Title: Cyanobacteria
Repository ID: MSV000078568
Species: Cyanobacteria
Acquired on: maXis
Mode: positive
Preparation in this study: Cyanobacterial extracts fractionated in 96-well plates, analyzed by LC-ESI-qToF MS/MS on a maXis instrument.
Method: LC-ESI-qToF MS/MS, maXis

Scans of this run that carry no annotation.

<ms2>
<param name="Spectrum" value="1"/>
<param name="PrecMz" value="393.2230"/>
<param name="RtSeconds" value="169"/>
<mzs>173.082 277.140 289.139 345.224 359.182 361.196 375.169 391.171 391.209 393.224</mzs>
<intensities>0.083 0.106 0.094 0.097 0.094 0.200 0.109 0.103 0.437 1.000</intensities>
</ms2>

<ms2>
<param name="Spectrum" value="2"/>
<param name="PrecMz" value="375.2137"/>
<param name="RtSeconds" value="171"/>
<mzs>107.050 167.076 177.071 195.120 223.059 227.066 232.051 330.141 373.196 375.211</mzs>
<intensities>0.142 0.126 0.132 0.124 0.134 0.129 0.142 0.134 0.642 1.000</intensities>
</ms2>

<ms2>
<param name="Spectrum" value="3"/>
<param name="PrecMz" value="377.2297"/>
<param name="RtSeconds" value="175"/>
<mzs>121.103 177.090 186.101 197.097 295.174 305.173 374.194 375.152 375.214 377.229</mzs>
<intensities>0.068 0.091 0.071 0.106 0.082 0.098 0.079 0.118 0.686 1.000</intensities>
</ms2>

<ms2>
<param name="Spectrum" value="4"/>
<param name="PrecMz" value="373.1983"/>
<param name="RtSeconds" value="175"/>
<mzs>97.061 128.057 159.038 190.055 229.085 251.068 253.072 267.136 371.182 373.200</mzs>
<intensities>0.177 0.215 0.181 0.266 0.208 0.215 0.215 0.232 0.447 1.000</intensities>
</ms2>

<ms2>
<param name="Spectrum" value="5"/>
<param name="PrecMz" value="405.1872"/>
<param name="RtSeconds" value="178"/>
<mzs>207.102 277.138 329.171 371.149 373.158 385.160 389.197 403.172 403.211 405.189</mzs>
<intensities>0.118 0.354 0.143 0.120 0.164 0.121 0.137 0.685 0.158 1.000</intensities>
</ms2>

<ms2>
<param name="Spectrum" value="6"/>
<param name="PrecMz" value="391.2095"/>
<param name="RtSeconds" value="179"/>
<mzs>207.096 275.165 277.140 359.183 371.183 373.200 375.212 389.194 389.246 391.209</mzs>
<intensities>0.051 0.051 0.104 0.154 0.061 0.054 0.073 0.318 0.104 1.000</intensities>
</ms2>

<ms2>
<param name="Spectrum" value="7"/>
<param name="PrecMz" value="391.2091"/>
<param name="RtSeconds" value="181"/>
<mzs>275.161 277.141 317.171 359.182 361.200 373.203 375.214 389.193 389.252 391.209</mzs>
<intensities>0.052 0.126 0.056 0.085 0.111 0.063 0.072 0.635 0.147 1.000</intensities>
</ms2>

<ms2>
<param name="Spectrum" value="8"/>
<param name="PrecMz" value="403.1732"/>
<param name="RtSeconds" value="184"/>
<mzs>235.973 349.054 362.702 369.128 373.157 383.151 401.161 401.190 401.286 403.174</mzs>
<intensities>0.285 0.205 0.205 0.232 0.265 0.222 0.238 0.271 0.215 1.000</intensities>
</ms2>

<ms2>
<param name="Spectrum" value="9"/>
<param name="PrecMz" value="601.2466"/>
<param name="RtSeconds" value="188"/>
<mzs>141.065 181.101 217.107 239.090 385.147 411.163 418.702 441.028 505.266 601.248</mzs>
<intensities>0.095 0.093 0.281 0.119 0.212 0.347 0.091 0.108 0.133 1.000</intensities>
</ms2>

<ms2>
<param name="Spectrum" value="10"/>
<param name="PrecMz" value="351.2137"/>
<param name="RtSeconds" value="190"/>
<mzs>107.084 109.063 123.119 188.099 211.151 213.130 275.132 319.194 349.198 351.214</mzs>
<intensities>0.151 0.083 0.086 0.085 0.098 0.086 0.111 0.086 0.382 1.000</intensities>
</ms2>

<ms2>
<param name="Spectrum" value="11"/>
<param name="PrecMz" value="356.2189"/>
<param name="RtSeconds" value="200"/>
<mzs>163.079 183.121 184.081 230.080 272.173 280.147 313.175 353.230 354.233 356.216</mzs>
<intensities>0.484 0.762 0.434 0.426 0.459 0.418 0.434 0.738 1.000 0.574</intensities>
</ms2>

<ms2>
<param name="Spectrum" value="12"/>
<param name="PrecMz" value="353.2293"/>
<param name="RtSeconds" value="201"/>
<mzs>109.098 147.078 187.074 192.070 197.109 236.089 321.248 331.187 351.215 353.230</mzs>
<intensities>0.085 0.070 0.099 0.059 0.073 0.062 0.060 0.065 0.358 1.000</intensities>
</ms2>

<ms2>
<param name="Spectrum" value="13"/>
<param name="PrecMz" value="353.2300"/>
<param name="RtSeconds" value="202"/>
<mzs>105.069 157.101 203.145 239.114 248.116 313.182 319.201 323.954 351.214 353.230</mzs>
<intensities>0.030 0.031 0.036 0.033 0.037 0.039 0.029 0.044 0.186 1.000</intensities>
</ms2>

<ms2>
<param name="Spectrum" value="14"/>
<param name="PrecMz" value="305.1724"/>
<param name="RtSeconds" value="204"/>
<mzs>93.079 169.050 173.147 182.048 275.189 287.198 293.937 303.156 303.231 305.173</mzs>
<intensities>0.097 0.102 0.094 0.101 0.133 0.117 0.094 1.000 0.228 0.881</intensities>
</ms2>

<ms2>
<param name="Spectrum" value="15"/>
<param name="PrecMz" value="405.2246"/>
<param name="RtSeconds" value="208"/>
<mzs>341.213 359.219 373.198 374.200 385.159 386.207 388.221 403.200 403.246 405.223</mzs>
<intensities>0.136 0.133 0.117 0.142 0.134 0.093 0.101 0.097 0.265 1.000</intensities>
</ms2>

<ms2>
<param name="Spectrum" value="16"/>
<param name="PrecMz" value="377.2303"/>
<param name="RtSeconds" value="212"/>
<mzs>137.059 171.116 191.106 291.159 297.940 329.209 359.217 360.220 375.213 377.229</mzs>
<intensities>0.056 0.075 0.061 0.132 0.057 0.231 0.181 0.085 0.198 1.000</intensities>
</ms2>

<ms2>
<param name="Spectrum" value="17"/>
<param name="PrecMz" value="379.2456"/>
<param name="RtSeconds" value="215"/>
<mzs>119.085 149.102 181.112 265.198 267.180 291.153 303.157 359.212 377.228 379.246</mzs>
<intensities>0.024 0.020 0.019 0.026 0.020 0.029 0.022 0.018 0.197 1.000</intensities>
</ms2>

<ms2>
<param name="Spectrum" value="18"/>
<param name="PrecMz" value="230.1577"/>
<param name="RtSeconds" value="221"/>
<mzs>98.060 105.075 163.054 163.153 167.045 170.960 200.099 204.088 220.085 230.158</mzs>
<intensities>0.207 0.057 0.061 0.067 0.059 0.067 0.064 0.124 0.060 1.000</intensities>
</ms2>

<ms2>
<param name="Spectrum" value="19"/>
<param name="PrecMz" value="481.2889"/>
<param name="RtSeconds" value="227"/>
<mzs>162.975 201.071 225.047 252.140 253.144 254.134 270.149 271.151 373.454 383.097</mzs>
<intensities>0.087 0.081 0.089 1.000 0.438 0.090 0.135 0.081 0.083 0.098</intensities>
</ms2>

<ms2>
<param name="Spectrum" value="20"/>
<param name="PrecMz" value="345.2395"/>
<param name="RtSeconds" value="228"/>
<mzs>159.113 172.099 195.144 211.151 245.077 329.162 343.151 343.187 343.226 345.240</mzs>
<intensities>0.068 0.057 0.064 0.056 0.080 0.065 0.073 0.080 0.428 1.000</intensities>
</ms2>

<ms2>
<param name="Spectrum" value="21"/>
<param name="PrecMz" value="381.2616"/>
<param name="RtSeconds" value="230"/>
<mzs>111.046 150.028 159.126 176.973 303.157 379.098 379.193 379.204 379.245 381.260</mzs>
<intensities>0.041 0.041 0.041 0.043 0.048 0.038 0.041 0.038 0.436 1.000</intensities>
</ms2>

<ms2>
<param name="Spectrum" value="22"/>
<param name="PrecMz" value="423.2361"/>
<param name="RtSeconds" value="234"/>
<mzs>119.096 135.079 242.130 271.113 283.022 310.197 343.672 379.199 380.716 423.236</mzs>
<intensities>0.049 0.049 0.060 0.045 0.048 0.048 0.051 0.049 0.044 1.000</intensities>
</ms2>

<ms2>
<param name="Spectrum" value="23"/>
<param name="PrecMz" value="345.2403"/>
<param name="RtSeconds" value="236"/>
<mzs>110.104 131.084 183.124 256.956 303.170 308.199 327.233 343.192 343.225 345.241</mzs>
<intensities>0.042 0.042 0.037 0.040 0.044 0.041 0.065 0.052 0.240 1.000</intensities>
</ms2>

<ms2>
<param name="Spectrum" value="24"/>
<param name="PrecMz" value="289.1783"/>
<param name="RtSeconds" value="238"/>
<mzs>151.110 159.121 269.189 269.227 271.168 272.170 287.070 287.239 287.306 289.177</mzs>
<intensities>0.031 0.031 0.028 0.026 0.133 0.030 0.029 0.057 0.037 1.000</intensities>
</ms2>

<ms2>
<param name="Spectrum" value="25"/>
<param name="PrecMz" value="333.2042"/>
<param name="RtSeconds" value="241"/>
<mzs>116.949 172.107 185.057 244.244 249.186 251.123 315.211 323.203 331.188 333.205</mzs>
<intensities>0.010 0.013 0.010 0.010 0.010 0.014 0.013 0.020 0.540 1.000</intensities>
</ms2>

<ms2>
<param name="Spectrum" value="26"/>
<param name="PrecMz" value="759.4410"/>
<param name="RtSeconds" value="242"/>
<mzs>345.234 403.247 403.749 419.150 421.243 436.306 437.194 438.197 439.201 757.416</mzs>
<intensities>0.142 0.042 0.037 0.033 0.035 0.033 1.000 0.186 0.055 0.042</intensities>
</ms2>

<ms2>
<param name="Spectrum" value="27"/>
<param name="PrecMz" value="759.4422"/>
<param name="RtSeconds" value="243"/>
<mzs>239.175 345.240 437.193 437.310 438.195 439.197 440.199 533.419 701.351 757.416</mzs>
<intensities>0.017 0.122 1.000 0.019 0.246 0.072 0.019 0.017 0.018 0.048</intensities>
</ms2>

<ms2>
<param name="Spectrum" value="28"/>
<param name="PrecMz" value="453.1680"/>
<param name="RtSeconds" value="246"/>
<mzs>110.106 121.105 149.132 165.096 175.122 203.150 321.145 341.664 451.210 453.168</mzs>
<intensities>0.072 0.069 0.068 0.087 0.068 0.078 0.073 0.072 0.072 1.000</intensities>
</ms2>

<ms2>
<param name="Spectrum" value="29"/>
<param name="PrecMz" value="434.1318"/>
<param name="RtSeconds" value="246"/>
<mzs>174.090 187.050 187.115 202.087 281.006 282.008 283.000 349.151 432.256 434.132</mzs>
<intensities>0.121 0.111 0.117 0.139 0.370 0.147 0.291 0.160 0.115 1.000</intensities>
</ms2>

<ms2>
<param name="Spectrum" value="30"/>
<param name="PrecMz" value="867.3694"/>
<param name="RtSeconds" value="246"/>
<mzs>418.881 437.197 453.168 454.170 454.276 454.352 455.168 616.277 703.809 800.415</mzs>
<intensities>0.054 0.095 1.000 0.263 0.053 0.054 0.227 0.055 0.057 0.055</intensities>
</ms2>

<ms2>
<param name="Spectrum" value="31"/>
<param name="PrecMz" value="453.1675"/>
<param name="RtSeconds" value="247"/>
<mzs>105.049 158.100 178.066 211.244 309.164 373.212 379.191 387.006 434.317 453.165</mzs>
<intensities>0.093 0.091 0.136 0.099 0.095 0.093 0.093 0.105 0.085 1.000</intensities>
</ms2>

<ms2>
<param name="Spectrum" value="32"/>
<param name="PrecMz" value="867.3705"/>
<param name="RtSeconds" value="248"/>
<mzs>345.101 345.260 438.192 451.269 453.166 453.360 454.170 455.167 456.168 865.470</mzs>
<intensities>0.045 0.046 0.067 0.051 1.000 0.046 0.285 0.125 0.069 0.079</intensities>
</ms2>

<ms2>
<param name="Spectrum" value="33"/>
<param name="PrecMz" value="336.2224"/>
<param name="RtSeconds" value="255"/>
<mzs>98.068 135.120 196.057 205.110 210.094 239.191 284.155 299.188 334.208 336.221</mzs>
<intensities>0.243 0.218 0.223 0.228 0.223 0.223 0.233 0.233 0.287 1.000</intensities>
</ms2>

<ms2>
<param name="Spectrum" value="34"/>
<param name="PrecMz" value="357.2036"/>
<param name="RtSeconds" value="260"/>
<mzs>156.067 169.104 236.064 245.112 259.021 275.131 338.896 355.153 355.186 357.204</mzs>
<intensities>0.026 0.025 0.033 0.025 0.026 0.028 0.026 0.038 0.046 1.000</intensities>
</ms2>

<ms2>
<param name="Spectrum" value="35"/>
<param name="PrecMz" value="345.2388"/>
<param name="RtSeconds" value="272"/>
<mzs>143.003 155.109 177.124 187.115 190.075 272.934 326.312 343.177 343.225 345.240</mzs>
<intensities>0.082 0.077 0.077 0.077 0.108 0.079 0.082 0.128 0.271 1.000</intensities>
</ms2>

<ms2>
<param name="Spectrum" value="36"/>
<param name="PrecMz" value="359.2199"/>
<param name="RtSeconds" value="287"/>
<mzs>125.095 185.133 207.139 217.101 253.031 293.173 341.214 343.221 357.207 359.219</mzs>
<intensities>0.065 0.058 0.097 0.059 0.067 0.061 0.095 0.072 0.197 1.000</intensities>
</ms2>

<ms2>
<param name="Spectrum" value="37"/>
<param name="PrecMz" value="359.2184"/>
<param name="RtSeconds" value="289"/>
<mzs>91.053 105.071 165.175 219.106 273.153 310.131 326.219 328.267 357.203 359.221</mzs>
<intensities>0.042 0.047 0.049 0.041 0.042 0.042 0.047 0.041 0.137 1.000</intensities>
</ms2>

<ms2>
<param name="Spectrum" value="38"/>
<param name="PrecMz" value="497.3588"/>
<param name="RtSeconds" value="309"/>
<mzs>225.002 277.913 316.312 354.171 387.092 403.869 476.246 494.562 495.335 497.357</mzs>
<intensities>0.090 0.101 0.103 0.090 0.098 0.096 0.107 0.101 0.203 1.000</intensities>
</ms2>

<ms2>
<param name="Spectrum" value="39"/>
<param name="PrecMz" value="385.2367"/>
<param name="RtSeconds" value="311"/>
<mzs>100.081 143.106 207.994 302.194 307.155 308.989 351.170 383.219 383.266 385.235</mzs>
<intensities>0.060 0.057 0.080 0.066 0.070 0.062 0.072 1.000 0.090 0.437</intensities>
</ms2>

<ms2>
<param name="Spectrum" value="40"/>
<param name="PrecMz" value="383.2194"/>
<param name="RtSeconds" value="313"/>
<mzs>105.076 206.166 237.164 269.190 271.139 334.991 344.736 364.166 381.206 383.219</mzs>
<intensities>0.034 0.027 0.026 0.028 0.026 0.025 0.026 0.031 0.054 1.000</intensities>
</ms2>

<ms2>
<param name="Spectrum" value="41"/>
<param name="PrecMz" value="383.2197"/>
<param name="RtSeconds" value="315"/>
<mzs>130.072 245.112 257.115 261.110 300.694 303.087 337.171 339.189 381.201 383.220</mzs>
<intensities>0.024 0.026 0.024 0.021 0.021 0.021 0.029 0.038 0.051 1.000</intensities>
</ms2>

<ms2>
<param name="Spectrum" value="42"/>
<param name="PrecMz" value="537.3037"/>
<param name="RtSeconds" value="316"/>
<mzs>229.020 269.229 276.981 285.222 300.943 455.311 498.362 498.495 534.292 537.302</mzs>
<intensities>0.030 0.029 0.030 0.041 0.032 0.037 0.034 0.031 0.031 1.000</intensities>
</ms2>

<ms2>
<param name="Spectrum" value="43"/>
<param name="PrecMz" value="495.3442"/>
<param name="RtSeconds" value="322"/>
<mzs>303.136 320.211 320.714 351.113 399.251 432.991 441.422 461.277 493.292 495.343</mzs>
<intensities>0.095 0.089 0.091 0.099 0.107 0.109 0.101 0.103 0.087 1.000</intensities>
</ms2>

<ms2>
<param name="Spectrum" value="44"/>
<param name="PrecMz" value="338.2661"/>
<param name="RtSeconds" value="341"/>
<mzs>223.169 263.072 272.879 277.180 291.190 301.209 302.211 302.990 336.234 338.267</mzs>
<intensities>0.071 0.078 0.100 0.097 0.078 0.097 0.085 0.074 0.112 1.000</intensities>
</ms2>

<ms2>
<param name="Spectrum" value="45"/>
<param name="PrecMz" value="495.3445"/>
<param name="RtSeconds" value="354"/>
<mzs>91.053 159.123 167.068 226.953 288.917 442.007 471.701 481.689 493.314 495.346</mzs>
<intensities>0.050 0.047 0.055 0.056 0.076 0.044 0.042 0.045 0.276 1.000</intensities>
</ms2>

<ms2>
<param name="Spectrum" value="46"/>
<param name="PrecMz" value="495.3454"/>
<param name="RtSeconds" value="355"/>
<mzs>181.150 186.145 234.160 287.152 367.238 408.792 453.288 457.263 493.315 495.344</mzs>
<intensities>0.028 0.029 0.031 0.029 0.027 0.030 0.027 0.030 0.342 1.000</intensities>
</ms2>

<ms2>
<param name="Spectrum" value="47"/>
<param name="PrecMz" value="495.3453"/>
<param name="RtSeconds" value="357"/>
<mzs>163.077 186.093 203.086 221.120 256.111 349.949 455.312 493.107 493.313 495.345</mzs>
<intensities>0.034 0.033 0.040 0.033 0.037 0.038 0.034 0.035 1.000 0.897</intensities>
</ms2>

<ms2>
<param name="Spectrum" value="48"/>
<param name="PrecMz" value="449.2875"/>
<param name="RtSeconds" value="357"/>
<mzs>109.102 156.073 333.677 337.168 378.196 384.157 392.385 411.069 419.167 449.285</mzs>
<intensities>0.059 0.061 0.066 0.083 0.089 0.078 0.059 0.059 0.066 1.000</intensities>
</ms2>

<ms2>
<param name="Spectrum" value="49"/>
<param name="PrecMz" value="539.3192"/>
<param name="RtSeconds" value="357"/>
<mzs>131.091 145.103 187.080 199.087 205.105 229.156 478.290 487.097 537.331 539.318</mzs>
<intensities>0.096 0.075 0.078 0.080 0.082 0.075 0.087 0.085 0.184 1.000</intensities>
</ms2>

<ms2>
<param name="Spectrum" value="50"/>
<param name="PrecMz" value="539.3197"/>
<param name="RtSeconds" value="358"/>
<mzs>236.967 252.085 456.187 480.480 495.344 496.342 498.488 529.276 537.341 539.321</mzs>
<intensities>0.027 0.024 0.026 0.037 0.035 0.025 0.043 0.028 0.107 1.000</intensities>
</ms2>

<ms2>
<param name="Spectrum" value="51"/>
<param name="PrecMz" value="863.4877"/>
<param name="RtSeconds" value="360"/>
<mzs>181.101 281.094 389.205 389.276 438.212 669.686 680.919 747.424 788.460 863.488</mzs>
<intensities>0.049 0.048 0.059 0.048 0.045 0.050 0.046 0.049 0.052 1.000</intensities>
</ms2>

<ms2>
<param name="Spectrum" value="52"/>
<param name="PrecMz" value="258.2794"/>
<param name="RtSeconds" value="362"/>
<mzs>107.084 109.100 111.117 142.074 189.163 199.995 219.100 256.263 256.306 258.280</mzs>
<intensities>0.054 0.052 0.055 0.065 0.093 0.058 0.078 0.146 0.132 1.000</intensities>
</ms2>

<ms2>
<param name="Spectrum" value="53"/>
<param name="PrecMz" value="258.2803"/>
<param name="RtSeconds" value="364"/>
<mzs>95.095 101.019 112.081 133.102 179.969 183.029 198.001 256.265 256.296 258.281</mzs>
<intensities>0.086 0.081 0.074 0.134 0.084 0.077 0.070 0.123 0.202 1.000</intensities>
</ms2>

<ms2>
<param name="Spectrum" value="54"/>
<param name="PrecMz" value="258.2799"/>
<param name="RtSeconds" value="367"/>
<mzs>137.101 142.963 189.162 201.113 214.881 237.190 238.252 256.258 256.299 258.279</mzs>
<intensities>0.044 0.044 0.079 0.048 0.043 0.042 0.044 0.096 0.246 1.000</intensities>
</ms2>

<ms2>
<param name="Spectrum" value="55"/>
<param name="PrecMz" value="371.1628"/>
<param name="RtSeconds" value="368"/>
<mzs>133.104 189.078 237.166 261.075 327.213 329.906 330.210 348.983 369.188 371.162</mzs>
<intensities>0.068 0.067 0.070 0.106 0.077 0.079 0.085 0.074 0.073 1.000</intensities>
</ms2>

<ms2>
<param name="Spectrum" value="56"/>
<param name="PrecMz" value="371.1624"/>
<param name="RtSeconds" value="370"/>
<mzs>253.122 267.208 285.129 301.299 338.958 340.881 368.356 369.263 369.355 371.163</mzs>
<intensities>0.068 0.090 0.079 0.070 0.073 0.070 0.071 0.087 0.084 1.000</intensities>
</ms2>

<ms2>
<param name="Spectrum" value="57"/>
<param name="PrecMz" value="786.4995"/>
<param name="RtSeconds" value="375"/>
<mzs>371.167 447.695 448.287 457.272 574.343 575.349 762.858 783.414 784.479 786.500</mzs>
<intensities>0.068 0.065 0.077 0.083 0.263 0.115 0.065 0.084 0.388 1.000</intensities>
</ms2>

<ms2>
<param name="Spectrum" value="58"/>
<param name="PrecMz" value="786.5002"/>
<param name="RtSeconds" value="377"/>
<mzs>173.095 359.189 371.170 457.275 470.219 574.345 575.344 714.439 784.479 786.500</mzs>
<intensities>0.056 0.101 0.068 0.065 0.057 0.430 0.114 0.060 0.261 1.000</intensities>
</ms2>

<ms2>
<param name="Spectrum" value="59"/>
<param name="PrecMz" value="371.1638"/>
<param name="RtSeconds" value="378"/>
<mzs>135.123 210.186 319.294 328.197 336.329 337.305 337.340 354.335 355.325 371.163</mzs>
<intensities>0.108 0.153 0.200 0.149 0.122 0.248 0.120 0.565 0.347 1.000</intensities>
</ms2>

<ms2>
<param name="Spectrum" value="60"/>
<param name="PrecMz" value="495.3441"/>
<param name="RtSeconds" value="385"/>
<mzs>226.954 239.235 288.914 313.276 314.273 331.283 332.286 365.144 493.318 495.343</mzs>
<intensities>0.095 0.341 0.111 0.343 0.117 0.326 0.151 0.102 0.114 1.000</intensities>
</ms2>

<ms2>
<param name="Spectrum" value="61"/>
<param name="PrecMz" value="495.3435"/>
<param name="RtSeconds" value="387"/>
<mzs>239.235 267.156 305.132 313.271 314.278 318.063 331.278 456.331 471.260 495.345</mzs>
<intensities>0.099 0.059 0.052 0.146 0.133 0.053 0.071 0.061 0.063 1.000</intensities>
</ms2>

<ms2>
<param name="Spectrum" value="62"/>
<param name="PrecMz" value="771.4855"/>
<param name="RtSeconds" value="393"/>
<mzs>255.131 273.089 281.077 301.145 495.339 497.358 650.276 680.109 692.246 771.483</mzs>
<intensities>0.086 0.072 0.072 0.151 0.276 0.072 0.080 0.072 0.078 1.000</intensities>
</ms2>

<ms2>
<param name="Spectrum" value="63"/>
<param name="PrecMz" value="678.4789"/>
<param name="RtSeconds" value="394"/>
<mzs>158.073 207.090 247.202 289.139 331.191 379.292 419.166 430.930 675.387 678.471</mzs>
<intensities>0.580 0.511 0.614 0.534 0.489 0.489 0.500 0.545 0.920 1.000</intensities>
</ms2>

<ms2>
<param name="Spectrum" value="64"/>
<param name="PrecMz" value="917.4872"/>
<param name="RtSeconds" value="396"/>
<mzs>217.095 230.097 291.207 301.091 305.170 316.195 351.147 759.388 915.447 917.500</mzs>
<intensities>0.612 0.712 0.550 0.663 0.575 0.562 0.675 0.612 1.000 0.700</intensities>
</ms2>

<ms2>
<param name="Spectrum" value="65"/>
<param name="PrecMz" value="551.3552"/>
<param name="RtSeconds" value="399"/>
<mzs>199.089 215.089 287.156 301.185 465.245 494.287 508.297 548.980 549.064 551.356</mzs>
<intensities>0.034 0.048 0.056 0.034 0.037 0.035 0.029 0.031 0.031 1.000</intensities>
</ms2>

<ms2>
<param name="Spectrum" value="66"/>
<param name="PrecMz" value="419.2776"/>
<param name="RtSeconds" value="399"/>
<mzs>115.037 167.081 265.169 281.110 353.680 360.170 387.217 402.239 417.201 419.278</mzs>
<intensities>0.075 0.086 0.077 0.075 0.084 0.088 0.091 0.072 0.074 1.000</intensities>
</ms2>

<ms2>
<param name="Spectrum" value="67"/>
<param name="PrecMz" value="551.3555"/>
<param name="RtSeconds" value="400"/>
<mzs>155.072 162.942 199.146 200.101 287.155 425.211 448.184 507.020 509.586 551.357</mzs>
<intensities>0.016 0.016 0.016 0.023 0.017 0.018 0.021 0.017 0.017 1.000</intensities>
</ms2>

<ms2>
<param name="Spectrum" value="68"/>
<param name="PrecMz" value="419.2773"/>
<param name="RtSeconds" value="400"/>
<mzs>141.051 155.072 171.062 175.112 231.118 273.050 340.198 350.898 417.221 419.278</mzs>
<intensities>0.046 0.047 0.063 0.048 0.047 0.053 0.045 0.044 0.048 1.000</intensities>
</ms2>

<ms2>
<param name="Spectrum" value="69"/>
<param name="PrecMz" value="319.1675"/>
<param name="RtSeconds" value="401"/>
<mzs>140.135 238.145 265.158 274.914 275.162 286.171 299.319 307.141 317.205 319.167</mzs>
<intensities>0.077 0.077 0.076 0.074 0.085 0.082 0.084 0.074 0.152 1.000</intensities>
</ms2>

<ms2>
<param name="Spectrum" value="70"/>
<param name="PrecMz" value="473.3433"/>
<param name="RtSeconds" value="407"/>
<mzs>130.076 301.101 344.986 368.680 369.162 382.103 406.248 471.285 471.739 473.342</mzs>
<intensities>0.083 0.087 0.085 0.089 0.112 0.089 0.091 0.081 0.083 1.000</intensities>
</ms2>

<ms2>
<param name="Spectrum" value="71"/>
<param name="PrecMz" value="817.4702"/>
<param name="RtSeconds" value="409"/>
<mzs>201.068 363.162 507.254 691.355 731.391 746.863 771.429 798.187 815.465 817.467</mzs>
<intensities>0.107 0.121 0.119 0.148 0.158 0.107 0.123 0.132 0.168 1.000</intensities>
</ms2>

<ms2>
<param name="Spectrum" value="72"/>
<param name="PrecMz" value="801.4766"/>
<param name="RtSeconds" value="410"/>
<mzs>220.088 385.175 507.257 508.263 535.287 702.684 731.398 797.435 799.450 801.472</mzs>
<intensities>0.047 0.048 0.149 0.067 0.114 0.047 0.047 0.051 0.077 1.000</intensities>
</ms2>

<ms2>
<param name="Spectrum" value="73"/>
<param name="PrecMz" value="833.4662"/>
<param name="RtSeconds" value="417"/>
<mzs>477.224 485.198 677.346 729.387 741.389 748.390 769.408 787.427 788.427 833.464</mzs>
<intensities>0.051 0.048 0.059 0.065 0.080 0.058 0.055 0.111 0.068 1.000</intensities>
</ms2>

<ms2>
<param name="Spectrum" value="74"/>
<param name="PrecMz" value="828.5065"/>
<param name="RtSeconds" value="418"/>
<mzs>373.110 465.201 565.797 634.383 661.323 677.352 707.371 741.369 747.359 787.423</mzs>
<intensities>1.000 0.482 0.545 0.536 0.527 0.563 0.536 0.627 0.518 0.618</intensities>
</ms2>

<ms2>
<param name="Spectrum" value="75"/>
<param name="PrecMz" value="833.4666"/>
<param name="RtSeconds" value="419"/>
<mzs>539.296 637.322 661.318 677.358 701.353 747.394 787.412 788.409 815.462 833.465</mzs>
<intensities>0.047 0.044 0.072 0.061 0.054 0.043 0.056 0.051 0.048 1.000</intensities>
</ms2>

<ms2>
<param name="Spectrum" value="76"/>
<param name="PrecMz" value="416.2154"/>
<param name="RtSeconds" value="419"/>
<mzs>170.089 199.022 207.082 295.058 303.122 327.168 359.234 367.686 378.169 416.215</mzs>
<intensities>0.474 0.546 0.557 0.485 0.794 0.526 0.546 0.557 0.567 1.000</intensities>
</ms2>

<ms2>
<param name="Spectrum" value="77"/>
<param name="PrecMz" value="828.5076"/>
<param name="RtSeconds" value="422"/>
<mzs>93.072 259.219 366.293 523.247 539.277 593.294 621.282 675.363 701.346 707.378</mzs>
<intensities>0.406 0.435 0.420 0.464 0.464 0.572 1.000 0.515 0.435 0.413</intensities>
</ms2>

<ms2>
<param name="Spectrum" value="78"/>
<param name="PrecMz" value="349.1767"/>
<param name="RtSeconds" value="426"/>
<mzs>126.054 145.103 166.079 183.970 185.119 244.010 270.318 271.318 285.172 349.176</mzs>
<intensities>0.069 0.069 0.052 0.055 0.064 0.052 0.184 0.059 0.059 1.000</intensities>
</ms2>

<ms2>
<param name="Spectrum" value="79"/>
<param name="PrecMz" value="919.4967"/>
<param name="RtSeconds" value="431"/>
<mzs>328.231 403.189 475.803 677.970 704.401 718.373 789.990 826.967 888.927 917.490</mzs>
<intensities>0.772 0.842 0.789 1.000 0.825 0.789 0.825 0.825 0.807 0.772</intensities>
</ms2>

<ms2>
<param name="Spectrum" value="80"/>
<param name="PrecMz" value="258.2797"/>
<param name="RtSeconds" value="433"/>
<mzs>112.958 133.099 150.135 165.165 171.118 195.987 215.106 216.105 217.148 258.281</mzs>
<intensities>0.090 0.070 0.072 0.068 0.073 0.070 0.077 0.083 0.070 1.000</intensities>
</ms2>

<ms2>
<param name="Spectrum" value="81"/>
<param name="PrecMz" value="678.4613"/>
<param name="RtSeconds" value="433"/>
<mzs>159.121 163.013 190.095 227.141 245.112 332.155 349.178 350.183 484.399 548.379</mzs>
<intensities>0.106 0.117 0.122 0.111 0.108 0.119 1.000 0.137 0.108 0.142</intensities>
</ms2>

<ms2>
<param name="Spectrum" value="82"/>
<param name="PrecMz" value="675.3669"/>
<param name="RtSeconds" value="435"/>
<mzs>173.056 176.122 295.218 325.769 347.223 349.177 350.181 355.194 368.146 583.324</mzs>
<intensities>0.087 0.074 0.076 0.074 0.073 1.000 0.295 0.078 0.071 0.073</intensities>
</ms2>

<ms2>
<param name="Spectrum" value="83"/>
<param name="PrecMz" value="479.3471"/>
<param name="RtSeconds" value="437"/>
<mzs>157.096 189.086 209.086 327.107 369.025 381.264 394.769 439.245 477.318 479.350</mzs>
<intensities>0.090 0.109 0.128 0.098 0.094 0.092 0.098 0.099 1.000 0.555</intensities>
</ms2>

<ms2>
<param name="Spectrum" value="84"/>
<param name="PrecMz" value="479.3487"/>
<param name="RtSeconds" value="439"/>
<mzs>201.117 279.035 336.190 351.181 403.682 456.906 458.247 461.312 477.318 479.350</mzs>
<intensities>0.071 0.074 0.086 0.074 0.074 0.076 0.082 0.094 0.807 1.000</intensities>
</ms2>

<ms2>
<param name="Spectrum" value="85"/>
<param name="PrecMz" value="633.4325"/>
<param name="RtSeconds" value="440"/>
<mzs>232.925 333.237 386.184 451.701 600.313 612.351 613.407 629.409 631.412 633.433</mzs>
<intensities>0.108 0.092 0.097 0.088 0.101 0.096 0.094 0.088 0.191 1.000</intensities>
</ms2>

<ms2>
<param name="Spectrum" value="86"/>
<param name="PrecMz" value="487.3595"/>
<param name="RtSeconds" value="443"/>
<mzs>133.099 187.148 277.216 338.186 461.756 466.941 485.321 485.369 485.789 487.360</mzs>
<intensities>0.046 0.045 0.052 0.044 0.038 0.039 0.043 0.042 0.038 1.000</intensities>
</ms2>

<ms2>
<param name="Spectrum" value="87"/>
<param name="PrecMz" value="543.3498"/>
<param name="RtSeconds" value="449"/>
<mzs>105.067 173.061 185.166 187.026 416.864 473.190 495.845 511.686 540.420 543.349</mzs>
<intensities>0.054 0.059 0.072 0.062 0.061 0.056 0.064 0.074 0.059 1.000</intensities>
</ms2>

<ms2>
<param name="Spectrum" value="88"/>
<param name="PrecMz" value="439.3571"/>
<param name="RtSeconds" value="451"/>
<mzs>148.120 185.130 288.915 291.214 314.257 349.181 421.341 422.347 424.366 439.354</mzs>
<intensities>0.495 0.475 0.636 0.475 0.626 0.556 0.455 0.515 0.475 1.000</intensities>
</ms2>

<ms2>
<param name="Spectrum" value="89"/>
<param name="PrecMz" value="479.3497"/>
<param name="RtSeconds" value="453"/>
<mzs>123.124 217.158 283.174 313.256 421.347 439.368 443.334 465.397 477.316 479.348</mzs>
<intensities>0.077 0.105 0.157 0.136 0.220 0.133 0.074 0.078 0.114 1.000</intensities>
</ms2>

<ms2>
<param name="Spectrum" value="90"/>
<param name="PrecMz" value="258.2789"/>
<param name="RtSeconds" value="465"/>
<mzs>153.130 159.118 180.986 213.931 215.024 224.906 247.868 255.990 256.300 258.279</mzs>
<intensities>0.053 0.054 0.095 0.054 0.056 0.054 0.063 0.054 0.110 1.000</intensities>
</ms2>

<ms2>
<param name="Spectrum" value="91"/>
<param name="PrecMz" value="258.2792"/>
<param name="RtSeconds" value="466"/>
<mzs>105.071 106.061 123.079 149.069 192.114 208.178 209.941 237.132 256.259 258.279</mzs>
<intensities>0.052 0.049 0.054 0.062 0.054 0.053 0.053 0.060 0.111 1.000</intensities>
</ms2>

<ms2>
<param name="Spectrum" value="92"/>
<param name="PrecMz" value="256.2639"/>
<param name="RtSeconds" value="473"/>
<mzs>111.121 134.001 185.187 186.998 187.998 195.155 225.202 232.925 241.050 256.263</mzs>
<intensities>0.025 0.021 0.024 0.021 0.025 0.021 0.021 0.021 0.020 1.000</intensities>
</ms2>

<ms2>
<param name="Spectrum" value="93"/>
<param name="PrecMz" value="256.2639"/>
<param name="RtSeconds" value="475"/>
<mzs>97.130 116.111 117.973 125.101 156.132 166.081 179.052 217.993 235.129 256.264</mzs>
<intensities>0.018 0.018 0.022 0.017 0.019 0.018 0.017 0.017 0.017 1.000</intensities>
</ms2>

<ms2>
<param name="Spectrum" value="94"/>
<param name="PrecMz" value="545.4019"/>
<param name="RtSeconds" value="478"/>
<mzs>162.939 250.186 265.051 360.971 498.493 502.341 523.785 533.271 541.817 545.402</mzs>
<intensities>0.032 0.033 0.051 0.032 0.043 0.032 0.032 0.034 0.032 1.000</intensities>
</ms2>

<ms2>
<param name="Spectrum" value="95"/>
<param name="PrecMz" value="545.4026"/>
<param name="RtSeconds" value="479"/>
<mzs>112.872 145.124 174.136 265.146 270.982 277.183 344.909 401.257 509.994 545.402</mzs>
<intensities>0.020 0.017 0.019 0.018 0.020 0.021 0.018 0.021 0.020 1.000</intensities>
</ms2>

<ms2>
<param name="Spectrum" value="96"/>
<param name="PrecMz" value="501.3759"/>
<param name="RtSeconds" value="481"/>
<mzs>140.072 211.073 226.945 227.054 305.154 315.060 370.674 448.209 484.539 501.376</mzs>
<intensities>0.026 0.026 0.030 0.027 0.037 0.027 0.028 0.031 0.032 1.000</intensities>
</ms2>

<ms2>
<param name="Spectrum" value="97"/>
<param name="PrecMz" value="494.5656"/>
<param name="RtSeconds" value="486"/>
<mzs>101.021 197.028 226.948 230.151 283.178 284.186 288.918 465.249 476.347 494.565</mzs>
<intensities>0.060 0.060 0.065 0.062 0.059 0.065 0.083 0.059 0.055 1.000</intensities>
</ms2>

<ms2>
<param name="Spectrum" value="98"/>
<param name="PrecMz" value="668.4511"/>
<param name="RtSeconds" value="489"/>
<mzs>428.319 472.336 486.322 552.375 611.410 636.422 637.425 650.438 651.454 668.446</mzs>
<intensities>0.039 0.040 0.038 0.040 0.063 0.339 0.185 0.095 0.037 1.000</intensities>
</ms2>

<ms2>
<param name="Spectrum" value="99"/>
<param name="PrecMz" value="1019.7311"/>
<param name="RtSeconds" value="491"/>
<mzs>226.951 380.898 432.841 441.158 521.359 522.363 523.365 539.353 539.387 562.387</mzs>
<intensities>0.068 0.036 0.038 0.040 1.000 0.379 0.145 0.058 0.040 0.037</intensities>
</ms2>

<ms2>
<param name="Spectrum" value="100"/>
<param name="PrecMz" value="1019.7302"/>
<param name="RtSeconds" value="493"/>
<mzs>243.134 273.059 288.854 343.745 521.359 521.529 522.364 523.366 539.336 562.379</mzs>
<intensities>0.033 0.043 0.032 0.049 1.000 0.045 0.233 0.145 0.032 0.042</intensities>
</ms2>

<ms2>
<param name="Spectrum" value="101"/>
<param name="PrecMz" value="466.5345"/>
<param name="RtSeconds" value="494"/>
<mzs>172.125 201.167 211.143 226.952 242.288 283.184 332.837 408.824 431.120 466.536</mzs>
<intensities>0.070 0.066 0.063 0.111 0.066 0.074 0.086 0.077 0.063 1.000</intensities>
</ms2>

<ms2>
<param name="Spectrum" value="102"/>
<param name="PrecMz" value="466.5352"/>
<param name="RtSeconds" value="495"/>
<mzs>134.088 175.159 180.186 194.050 228.770 265.113 277.030 311.274 424.160 466.534</mzs>
<intensities>0.060 0.064 0.078 0.065 0.064 0.074 0.076 0.074 0.067 1.000</intensities>
</ms2>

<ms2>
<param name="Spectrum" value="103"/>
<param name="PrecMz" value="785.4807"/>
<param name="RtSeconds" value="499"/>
<mzs>147.117 149.127 465.239 491.258 623.429 719.595 765.395 781.439 783.454 785.478</mzs>
<intensities>0.094 0.094 0.114 0.125 0.116 0.096 0.098 0.127 0.142 1.000</intensities>
</ms2>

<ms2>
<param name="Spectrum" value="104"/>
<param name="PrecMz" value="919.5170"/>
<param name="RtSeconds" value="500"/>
<mzs>226.950 283.083 313.085 404.337 767.968 785.465 789.979 833.431 917.506 919.512</mzs>
<intensities>0.971 0.667 0.667 0.652 0.681 1.000 0.797 0.652 0.710 0.841</intensities>
</ms2>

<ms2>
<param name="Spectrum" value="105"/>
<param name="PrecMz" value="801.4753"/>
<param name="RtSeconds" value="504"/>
<mzs>263.134 301.092 385.185 481.211 491.261 551.284 634.364 663.382 783.459 801.473</mzs>
<intensities>0.091 0.156 0.143 0.118 0.196 0.190 0.175 0.139 0.157 1.000</intensities>
</ms2>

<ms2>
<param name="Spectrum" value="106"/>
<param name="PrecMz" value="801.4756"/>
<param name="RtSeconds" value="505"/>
<mzs>373.112 491.260 550.273 577.301 633.358 634.364 673.387 674.396 783.462 801.475</mzs>
<intensities>0.044 0.061 0.046 0.044 0.045 0.069 0.045 0.042 0.056 1.000</intensities>
</ms2>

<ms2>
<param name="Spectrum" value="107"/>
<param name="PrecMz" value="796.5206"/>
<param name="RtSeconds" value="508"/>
<mzs>491.259 563.280 577.294 675.370 676.371 715.405 716.401 755.432 756.433 783.467</mzs>
<intensities>0.603 0.137 0.147 0.861 0.129 0.757 0.154 1.000 0.177 0.250</intensities>
</ms2>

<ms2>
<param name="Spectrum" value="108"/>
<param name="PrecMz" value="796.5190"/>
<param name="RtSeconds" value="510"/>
<mzs>301.088 491.259 492.262 563.274 634.356 675.374 715.402 755.433 756.433 783.465</mzs>
<intensities>0.244 1.000 0.244 0.302 0.234 0.967 0.731 0.873 0.259 0.228</intensities>
</ms2>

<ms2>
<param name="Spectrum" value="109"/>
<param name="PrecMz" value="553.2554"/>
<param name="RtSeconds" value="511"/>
<mzs>177.122 278.892 288.926 419.180 419.884 420.180 421.202 550.597 551.360 553.254</mzs>
<intensities>0.049 0.053 0.054 0.098 0.082 0.054 0.052 0.068 0.082 1.000</intensities>
</ms2>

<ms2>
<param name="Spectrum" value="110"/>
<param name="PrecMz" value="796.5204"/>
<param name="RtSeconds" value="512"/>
<mzs>491.262 563.275 577.293 634.373 673.401 675.372 715.398 716.408 755.439 756.441</mzs>
<intensities>0.436 0.237 0.231 0.300 0.520 0.820 0.411 0.324 1.000 0.252</intensities>
</ms2>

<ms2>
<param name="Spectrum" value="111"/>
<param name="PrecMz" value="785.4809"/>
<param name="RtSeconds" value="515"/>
<mzs>226.951 276.987 313.187 469.279 491.265 492.260 507.257 570.389 783.463 785.481</mzs>
<intensities>0.085 0.049 0.049 0.050 0.069 0.055 0.051 0.052 0.337 1.000</intensities>
</ms2>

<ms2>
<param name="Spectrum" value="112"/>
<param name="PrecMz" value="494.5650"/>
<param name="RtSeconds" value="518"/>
<mzs>161.135 242.291 243.162 288.922 294.931 470.968 479.382 492.050 492.552 494.565</mzs>
<intensities>0.021 0.023 0.023 0.038 0.021 0.025 0.022 0.025 0.036 1.000</intensities>
</ms2>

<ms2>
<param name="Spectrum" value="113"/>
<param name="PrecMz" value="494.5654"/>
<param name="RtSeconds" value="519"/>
<mzs>163.071 288.921 370.701 428.034 460.657 476.289 489.268 491.135 491.754 494.565</mzs>
<intensities>0.021 0.022 0.026 0.023 0.030 0.022 0.023 0.024 0.024 1.000</intensities>
</ms2>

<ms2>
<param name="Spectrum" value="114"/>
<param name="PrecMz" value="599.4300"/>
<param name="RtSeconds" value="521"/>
<mzs>307.263 321.206 323.223 335.269 560.492 562.355 581.419 582.420 597.397 599.433</mzs>
<intensities>0.092 0.134 0.092 0.091 0.086 0.092 0.223 0.118 1.000 0.330</intensities>
</ms2>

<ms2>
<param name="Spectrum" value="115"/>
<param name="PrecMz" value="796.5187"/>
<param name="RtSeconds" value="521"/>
<mzs>261.222 413.270 519.288 523.244 591.317 663.383 715.396 716.417 755.431 793.520</mzs>
<intensities>0.364 0.332 0.672 0.360 0.889 0.344 1.000 0.399 0.708 0.383</intensities>
</ms2>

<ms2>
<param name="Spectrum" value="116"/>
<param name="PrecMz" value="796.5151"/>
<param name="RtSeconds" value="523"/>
<mzs>201.042 519.293 591.321 592.330 663.354 675.370 715.396 755.433 783.466 793.520</mzs>
<intensities>0.236 0.880 0.673 0.281 0.289 1.000 0.252 0.517 0.380 0.248</intensities>
</ms2>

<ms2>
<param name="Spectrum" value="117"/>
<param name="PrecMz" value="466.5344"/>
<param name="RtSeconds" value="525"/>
<mzs>111.115 226.946 242.283 243.286 309.129 337.161 398.884 400.221 400.723 466.534</mzs>
<intensities>0.053 0.073 0.100 0.052 0.065 0.050 0.052 0.052 0.062 1.000</intensities>
</ms2>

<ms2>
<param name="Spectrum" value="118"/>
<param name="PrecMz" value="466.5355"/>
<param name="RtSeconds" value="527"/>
<mzs>185.079 195.133 214.260 237.080 242.288 245.162 348.203 362.952 400.727 466.534</mzs>
<intensities>0.047 0.046 0.059 0.047 0.073 0.058 0.048 0.078 0.052 1.000</intensities>
</ms2>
